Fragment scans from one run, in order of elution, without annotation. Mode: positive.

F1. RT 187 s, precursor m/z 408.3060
mz = [81.0209,94.0283,149.0206,150.0901,164.1070,178.1181,192.1308,206.1484,220.1714,221.1725,249.1690,250.1760,250.1964,266.1699,266.1867,362.2985,391.2812,391.3317,406.2833,408.3005]
relInt = [7.1,5.7,11.4,2.9,7.5,9.3,6.5,10.9,15.2,64.6,7.4,100.0,3.7,40.0,5.7,39.3,17.3,6.9,5.9,72.2]

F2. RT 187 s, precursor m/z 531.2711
mz = [119.0857,133.0644,135.0794,235.1449,243.1002,261.1114,263.1275,307.1169,397.1999,411.1786,531.2700]
relInt = [69.8,13.5,2.5,2.8,2.2,1.5,11.7,4.5,11.6,7.7,100.0]

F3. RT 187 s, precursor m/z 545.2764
mz = [131.0322,144.9428,165.0313,183.0406,229.0030,379.0991,435.1680,435.2061,545.2777]
relInt = [4.0,2.1,2.8,17.2,27.3,6.7,100.0,2.7,22.9]

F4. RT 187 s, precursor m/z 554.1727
mz = [73.0485,207.0329,223.0631,225.0426,266.9984,268.9770,281.0493,285.0076,297.0832,299.0625,341.0186,355.0685,369.9162,371.1002,429.0927,503.1008,519.1350,537.1427,554.1728]
relInt = [3.3,9.1,30.5,4.2,18.2,2.6,23.0,4.4,5.2,4.4,3.0,82.6,2.4,100.0,4.6,3.1,2.4,8.1,17.7]

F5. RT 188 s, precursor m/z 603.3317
mz = [59.0686,217.0253,228.9985,435.1664,439.2025,545.2701,603.3290]
relInt = [10.4,3.4,5.3,19.4,7.3,2.7,100.0]

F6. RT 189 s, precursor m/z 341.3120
mz = [56.9661,59.0630,77.0422,91.0526,107.0484,152.0580,152.0823,159.0045,160.9935,163.1483,165.0700,182.0734,214.9613,228.0929,228.1022,229.0399,232.9588,247.0521,254.9660,259.0691,265.0675,280.9436,323.1891,323.2278,323.2500,324.2721,341.3110]
relInt = [2.5,100.0,4.9,5.3,3.4,17.1,3.1,3.1,4.2,5.3,7.8,3.4,2.4,2.1,3.8,14.7,2.5,11.8,5.3,4.0,11.3,5.6,4.5,18.9,4.5,3.0,24.6]

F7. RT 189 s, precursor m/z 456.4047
mz = [85.0298,257.1140,274.9415,327.0755,358.9443,383.1356,383.1581,397.3348,439.1998,456.4014]
relInt = [5.8,2.4,1.7,18.0,3.2,10.7,2.4,4.7,58.6,100.0]

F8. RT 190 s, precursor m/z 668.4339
mz = [59.0634,195.0320,196.0487,253.0945,309.2028,310.2176,323.2170,323.2292,324.2318,341.2356,342.2303,458.2130,474.2968,474.3552,506.1830,523.2000,563.2034,564.1842,564.2194,581.9274,608.1763,608.5125,624.1385,651.3209,668.4320]
relInt = [11.8,7.4,1.8,6.0,3.8,2.7,4.9,0.8,4.7,1.4,1.6,1.9,3.8,1.9,1.0,7.9,4.1,4.1,3.1,2.1,7.5,7.5,5.7,8.8,100.0]

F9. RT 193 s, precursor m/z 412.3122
mz = [59.0623,71.0901,89.0621,107.0722,149.0229,150.0260,175.0211,217.0172,218.0211,231.0763,235.0416,236.0325,250.9963,275.2558,294.2144,324.3187,330.2459,330.2702,351.3121,352.0310,352.3105,356.2032,374.2996,395.2101,395.2438,395.2775,395.3055,395.3556,395.3881]
relInt = [3.7,2.0,2.6,4.4,2.5,2.4,2.3,94.3,81.7,4.5,3.6,3.2,3.3,15.0,2.0,10.4,6.5,3.7,20.4,2.8,100.0,3.9,3.4,5.8,3.6,2.9,2.3,5.0,5.4]

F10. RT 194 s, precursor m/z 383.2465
mz = [323.2237,341.2358,359.2478,383.2489]
relInt = [100.0,42.4,4.9,21.6]

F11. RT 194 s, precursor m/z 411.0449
mz = [217.0163,322.3097,351.3045,393.3767,411.0453]
relInt = [100.0,6.7,3.0,5.5,18.2]

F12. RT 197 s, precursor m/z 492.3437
mz = [147.1255,163.1112,175.1106,213.0905,251.0466,269.1536,307.1086,325.2146,363.1690,369.0113,383.0434,397.0771,411.0948,419.2300,429.0940,432.2754,475.2927,492.3412]
relInt = [2.0,7.3,16.4,9.2,13.8,41.1,23.4,100.0,41.1,2.5,3.8,2.2,5.5,26.1,2.2,5.9,55.3,52.1]

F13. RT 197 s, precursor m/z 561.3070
mz = [217.0177,218.7531,367.2825,443.2525,561.3131]
relInt = [100.0,3.5,6.8,10.4,26.8]

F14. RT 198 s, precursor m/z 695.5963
mz = [59.0626,217.0166,329.2394,350.3086,351.3071,367.2798,368.2758,411.0492,580.5277,635.4925,695.5961]
relInt = [7.1,14.6,3.8,6.7,100.0,2.2,4.4,14.6,9.9,5.8,33.4]

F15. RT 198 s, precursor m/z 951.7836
mz = [323.2300,607.4943,625.5079,667.5143,685.5165,891.7521,891.7783,951.7856]
relInt = [8.5,16.5,4.4,100.0,2.9,7.0,7.5,20.4]

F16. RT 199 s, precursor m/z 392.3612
mz = [57.0716,59.0629,134.1129,149.0214,150.0298,167.0378,176.1643,204.1947,205.2045,206.2065,233.1968,234.2038,250.1978,271.9379,289.9516,319.2368,350.9728,351.3056,356.2847,375.2991,392.3583]
relInt = [2.6,100.0,3.0,23.0,4.3,5.7,2.3,8.8,5.0,2.5,10.7,38.7,11.6,22.2,6.0,6.3,4.9,66.4,6.6,3.4,67.6]

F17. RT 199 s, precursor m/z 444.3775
mz = [59.0627,250.1776,310.2111,323.2255,324.2276,341.2363,342.2409,384.2502,444.3752]
relInt = [92.5,3.2,4.7,5.4,20.3,3.1,9.0,3.8,100.0]

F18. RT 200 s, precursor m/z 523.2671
mz = [195.0368,217.0155,238.9986,323.2333,329.2531,341.2309,358.9911,394.0720,405.2275,421.1920,421.2042,423.2392,450.1253,463.1762,463.2430,463.2521,523.2648]
relInt = [7.4,26.1,100.0,12.7,9.6,13.1,13.4,3.5,21.4,10.9,10.9,3.6,15.0,11.4,19.1,11.4,62.5]

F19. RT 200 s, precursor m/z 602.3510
mz = [81.0192,122.0615,166.0221,178.1245,192.1321,206.1510,217.0193,219.1739,220.1685,221.1728,222.1782,248.1671,249.1626,250.1765,266.1721,362.2957,384.1838,408.3011,482.2131,500.2299,540.2537,602.3490]
relInt = [1.6,0.8,2.8,0.7,1.5,2.0,13.8,4.6,1.2,10.1,1.0,1.2,2.4,7.6,5.3,1.9,6.3,10.6,1.8,3.9,1.6,100.0]

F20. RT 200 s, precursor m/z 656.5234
mz = [177.1132,354.1833,515.3014,527.2092,582.2378,582.2654,583.2293,583.2547,583.2861,638.2948,639.3192,639.3759,639.4946,639.5298,656.5239]
relInt = [4.6,2.4,2.6,5.8,4.5,2.3,9.8,8.9,6.5,4.0,100.0,5.4,16.8,2.4,91.9]

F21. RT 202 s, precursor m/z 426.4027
mz = [59.0634,85.0270,95.0870,101.0612,134.0950,137.1313,149.0285,149.1328,181.0826,195.0334,209.1475,237.1446,283.1848,307.2492,361.3174,364.0212,391.3245,391.3608,409.2706,409.3421,426.4007]
relInt = [49.0,2.4,2.5,1.4,1.0,2.0,2.1,3.2,3.5,10.1,2.5,4.0,4.4,4.5,4.9,1.6,3.4,8.6,8.7,15.2,100.0]

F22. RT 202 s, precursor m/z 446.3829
mz = [59.0641,60.0634,60.0714,299.9740,309.2091,327.2193,405.2420,429.3470,430.0886]
relInt = [100.0,27.3,6.8,15.3,23.3,16.0,26.6,27.4,45.7]

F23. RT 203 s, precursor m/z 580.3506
mz = [116.9678,152.9861,195.0351,355.0678,562.4156,563.2863,580.3530]
relInt = [10.1,2.6,100.0,4.0,4.6,2.2,29.6]

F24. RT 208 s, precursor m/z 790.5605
mz = [59.0642,177.0908,177.1154,184.0717,221.1130,352.2861,371.0487,451.1197,591.3324,605.5462,605.5911,702.2184,732.3873,754.5345,755.2073,772.5431,790.5562]
relInt = [2.0,7.7,0.6,3.4,0.6,0.7,0.6,0.7,2.0,23.6,1.9,0.6,0.6,0.9,0.6,3.8,100.0]

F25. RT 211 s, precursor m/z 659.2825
mz = [538.9442,547.1118,552.9256,615.1223,659.2837]
relInt = [0.6,11.7,0.6,3.3,100.0]

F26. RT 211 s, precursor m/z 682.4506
mz = [59.0642,111.0472,119.0850,133.0662,133.0889,177.1143,237.1654,243.0993,279.1240,307.1192,307.1340,393.0824,397.2012,411.1860,411.2042,441.1956,530.3082,531.2714,531.2890,545.2516,575.1519,620.2021,622.2554,637.3350,665.3404,682.4501]
relInt = [11.4,0.9,6.0,6.1,2.1,1.8,4.7,1.3,3.1,2.9,1.0,1.1,6.4,2.2,1.7,2.3,1.3,17.7,5.3,3.2,1.3,1.1,2.3,1.2,39.8,100.0]

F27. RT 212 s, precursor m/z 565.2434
mz = [116.9672,195.0336,215.1418,215.1627,223.0575,268.9428,279.1125,310.9929,329.0064,329.0221,355.0707,356.0684,371.0559,396.9275,397.0597,453.1017,509.1760,530.1874,548.1847,565.2462]
relInt = [13.5,100.0,9.7,2.8,15.3,4.6,8.8,22.4,11.4,2.3,11.4,7.7,98.3,5.0,6.3,6.7,32.4,5.8,7.4,66.0]

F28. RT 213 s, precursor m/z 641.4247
mz = [111.0942,195.0369,219.1736,253.0862,253.0938,371.0566,382.1375,389.0635,535.2314,553.2702,565.0885,581.2292,581.2706,581.3364,588.4699,606.1971,641.4155]
relInt = [6.4,19.4,100.0,15.7,6.9,13.4,6.8,17.2,6.0,6.1,23.4,4.2,12.6,27.3,6.3,4.3,72.3]

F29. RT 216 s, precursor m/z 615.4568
mz = [71.0844,89.0618,133.0850,155.1017,177.1090,282.0136,400.9701,421.2367,472.2932,490.0437,506.0781,555.2570,571.2238,580.1102,606.9393,615.4591]
relInt = [0.6,4.8,7.8,1.8,6.1,2.4,5.8,6.0,1.6,4.8,4.9,18.9,5.2,11.7,10.8,100.0]

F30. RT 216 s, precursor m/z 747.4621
mz = [163.1038,177.0879,219.1698,276.0943,400.1489,404.8596,456.2167,506.1904,544.2427,553.2499,562.2500,618.3175,625.2125,674.3611,674.3753,712.4533,730.2970,730.4367,730.4618,747.4584]
relInt = [2.6,8.6,6.8,12.4,5.5,5.5,4.4,59.2,4.8,52.4,45.8,100.0,12.1,11.9,8.4,3.7,5.6,19.6,11.2,46.5]

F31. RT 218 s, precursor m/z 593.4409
mz = [59.0626,71.0855,89.0591,116.9641,133.0856,177.1112,195.0362,221.1315,265.1621,284.2671,297.3090,341.3349,364.1971,385.3598,399.2450,421.2133,441.2790,447.2194,450.2682,453.1678,472.9867,522.3944,531.2327,533.1960,533.2172,551.2024,576.3455,584.9250,593.4383]
relInt = [3.2,1.6,4.1,1.2,5.1,3.1,19.5,1.8,0.7,2.5,1.9,6.0,8.3,4.3,2.4,1.5,1.5,3.1,4.6,0.8,4.7,3.3,2.5,0.8,1.7,3.4,35.5,31.0,100.0]

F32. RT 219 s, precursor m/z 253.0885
mz = [59.0625,88.9363,114.9525,116.9681,134.9795,152.9885,195.0356,253.0880]
relInt = [33.2,3.5,4.1,75.6,5.8,3.1,100.0,10.6]

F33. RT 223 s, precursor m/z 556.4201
mz = [133.0631,133.0854,159.0897,177.0900,195.1190,221.1391,223.0677,225.0653,259.0606,269.0053,269.1054,278.2039,281.0477,283.0505,297.0844,356.0764,357.0709,362.2878,371.1029,371.2054,371.2310,372.0977,373.0988,415.2639,494.2390,494.2472,494.2692,496.2203,539.2754,539.3911,539.4081,556.4227]
relInt = [6.0,3.8,3.6,61.9,1.8,2.1,3.2,1.3,2.1,2.1,12.3,1.4,2.9,6.1,3.0,3.3,7.3,3.3,8.3,16.5,16.1,2.5,8.1,2.6,3.2,4.2,1.9,2.9,5.0,2.0,8.4,100.0]

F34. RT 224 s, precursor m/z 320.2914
mz = [98.9799,127.0736,140.0011,158.9964,219.0161,226.2514,320.2915]
relInt = [11.4,1.5,1.6,20.7,2.0,6.1,100.0]

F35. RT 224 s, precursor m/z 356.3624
mz = [59.0625,121.0635,253.1443,298.3077,338.2095,339.2511,339.2810,339.3135,339.3294,356.3610]
relInt = [100.0,4.6,10.1,9.2,8.2,3.1,2.1,3.1,15.0,20.6]

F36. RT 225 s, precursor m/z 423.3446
mz = [149.0239,172.9423,195.0342,214.9938,232.9946,233.0016,243.9053,276.9435,323.1191,362.9850,363.0603,423.3413]
relInt = [4.0,2.2,5.7,10.8,2.5,10.6,1.3,2.7,7.3,1.6,12.5,100.0]

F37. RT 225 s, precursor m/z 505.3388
mz = [59.0631,89.0619,124.0806,133.0641,133.0827,177.1088,195.0371,196.0348,339.0055,353.2185,357.0016,358.9428,362.2227,365.3348,399.0070,444.9780,447.3001,449.1422,488.2846,496.8676,505.3379]
relInt = [25.4,2.1,1.0,0.8,1.0,1.5,5.2,0.9,3.7,1.2,0.8,0.8,2.8,0.8,3.5,2.3,5.1,3.7,1.0,10.7,100.0]

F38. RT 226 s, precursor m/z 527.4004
mz = [59.0631,73.0531,89.0620,133.0856,177.1164,195.0342,217.0111,221.1318,265.1616,326.9691,327.2011,327.9600,327.9841,328.1949,345.9751,360.9859,384.2222,384.2429,392.7521,415.0493,416.0372,432.0588,467.0431,467.2490,469.2661,492.1033,510.1244,510.1881,510.3851,510.4033,518.8834,518.9038,527.4005]
relInt = [3.0,1.7,6.5,11.6,9.9,2.7,3.9,2.0,4.3,9.5,5.9,12.7,4.0,2.4,3.7,5.0,3.9,8.6,5.2,5.3,26.8,4.1,5.7,4.3,5.7,15.5,1.5,4.4,1.5,7.4,22.9,7.0,100.0]

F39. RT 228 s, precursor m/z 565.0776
mz = [116.9707,159.0123,195.0354,268.9531,310.9989,329.0059,353.0388,371.0544,565.0706]
relInt = [3.4,2.5,31.7,4.0,6.9,16.3,2.8,100.0,3.5]

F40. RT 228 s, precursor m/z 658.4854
mz = [133.0668,177.0892,459.2507,459.2677,658.4829]
relInt = [4.7,33.3,2.9,1.7,100.0]

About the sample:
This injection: method: positive ion mode; run type: pooled QC
Title: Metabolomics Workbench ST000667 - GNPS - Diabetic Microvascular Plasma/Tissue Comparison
